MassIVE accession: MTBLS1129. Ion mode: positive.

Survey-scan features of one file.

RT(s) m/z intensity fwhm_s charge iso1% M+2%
114 103.055 8.8e5 2 1 6 -
114 166.086 5.8e5 3 1 7 1
114 118.065 1.0e5 2 - - -
114 95.049 9.5e4 3 1 5 -
114 369.110 8.3e4 2 1 15 -
114 120.336 7.2e4 3 - - -
114 250.038 7.1e4 3 1 11 -
114 120.083 3.2e6 3 1 14 -
116 320.097 2.2e5 2 1 10 1
118 488.235 1.0e5 2 1 17 -
120 364.877 2.0e5 2 3 50 -
121 214.919 9.7e5 1 1 4 -
121 84.960 8.5e5 1 - - -
121 344.879 1.8e5 1 - - -
122 125.987 1.3e5 125 1 3 -
122 143.996 6.9e4 24 - - -
126 172.073 8.5e5 2 1 5 -
126 128.046 2.0e5 2 - - -
127 217.104 2.6e5 2 - - -
127 230.141 7.1e4 2 1 12 -
128 384.116 1.9e5 2 1 12 -
133 417.244 3.5e5 2 1 16 2
133 232.154 1.7e5 3 1 10 -
134 365.213 9.8e4 2 2 36 -
138 261.130 6.8e4 3 1 10 -
140 188.071 2.3e6 2 1 10 1
140 146.060 4.0e5 2 1 7 -
140 144.081 2.1e5 2 1 8 -
140 118.066 1.9e5 2 1 7 -
140 205.097 7.6e4 2 1 11 -
140 170.060 7.4e4 2 1 11 -
142 734.301 8.5e4 2 1 25 9
151 214.919 1.0e6 1 - - -
151 84.960 8.7e5 1 - - -
151 232.929 1.0e5 2 - - -
156 246.170 7.6e4 2 1 11 -
157 652.805 2.3e5 2 2 63 -
157 316.212 2.1e5 2 1 14 -
167 442.927 9.0e4 2 3 70 -
173 520.803 1.0e5 2 2 51 -
173 393.200 8.2e4 2 2 41 -
173 393.452 7.2e4 2 - - -
176 572.814 8.3e4 2 2 52 -
177 599.843 8.3e4 2 2 57 -
177 448.213 7.4e4 2 3 73 -
181 214.919 9.6e5 1 1 4 -
181 84.960 8.2e5 1 - - -
181 232.929 9.2e4 2 - - -
190 260.030 9.7e4 2 1 13 32
190 182.191 7.5e4 2 1 12 -
196 622.348 7.7e4 2 2 61 -
211 214.920 9.1e5 1 1 4 -
211 84.960 7.9e5 1 - - -
216 695.881 7.8e4 2 2 73 -
217 233.080 8.3e4 2 - - -
228 196.170 8.3e4 221 - - -
241 672.176 7.0e4 2 - - -
241 214.920 8.6e5 1 - - -
241 84.960 7.9e5 1 - - -
241 232.930 8.3e4 2 - - -
241 683.181 7.4e4 2 - - -
242 559.948 1.0e5 2 - - -
242 694.187 8.8e4 2 - - -
242 558.959 8.0e4 2 - - -
242 695.428 7.4e4 2 - - -
242 559.749 7.3e4 2 - - -
242 694.439 6.9e4 2 - - -
242 568.756 1.4e5 2 - - -
242 568.552 1.1e5 2 - - -
242 567.762 9.9e4 2 - - -
242 705.196 9.4e4 2 - - -
242 568.955 9.2e4 2 - - -
242 706.434 9.1e4 2 1 35 -
242 569.748 8.1e4 2 - - -
242 567.966 6.9e4 2 - - -
242 577.761 1.3e5 2 - - -
242 578.351 8.0e4 2 - - -
243 577.563 1.8e5 2 - - -
243 577.358 1.5e5 2 - - -
243 576.571 1.4e5 2 - - -
243 716.200 1.1e5 2 - - -
243 717.440 1.0e5 2 - - -
243 576.768 9.8e4 2 - - -
243 576.365 9.3e4 2 - - -
243 578.755 7.7e4 2 - - -
243 717.188 7.2e4 3 2 106 -
243 726.959 7.2e4 2 - - -
243 715.949 6.8e4 2 2 118 -
243 586.361 2.1e5 2 - - -
243 585.375 1.8e5 2 - - -
243 586.569 1.6e5 2 - - -
243 586.163 1.6e5 2 - - -
243 585.578 1.4e5 2 - - -
243 585.172 1.2e5 2 - - -
243 727.211 1.2e5 2 2 44 -
243 728.451 1.2e5 2 - - -
243 578.556 1.1e5 2 - - -
243 727.457 1.1e5 2 - - -
243 587.154 9.0e4 2 - - -
243 587.560 8.5e4 2 - - -
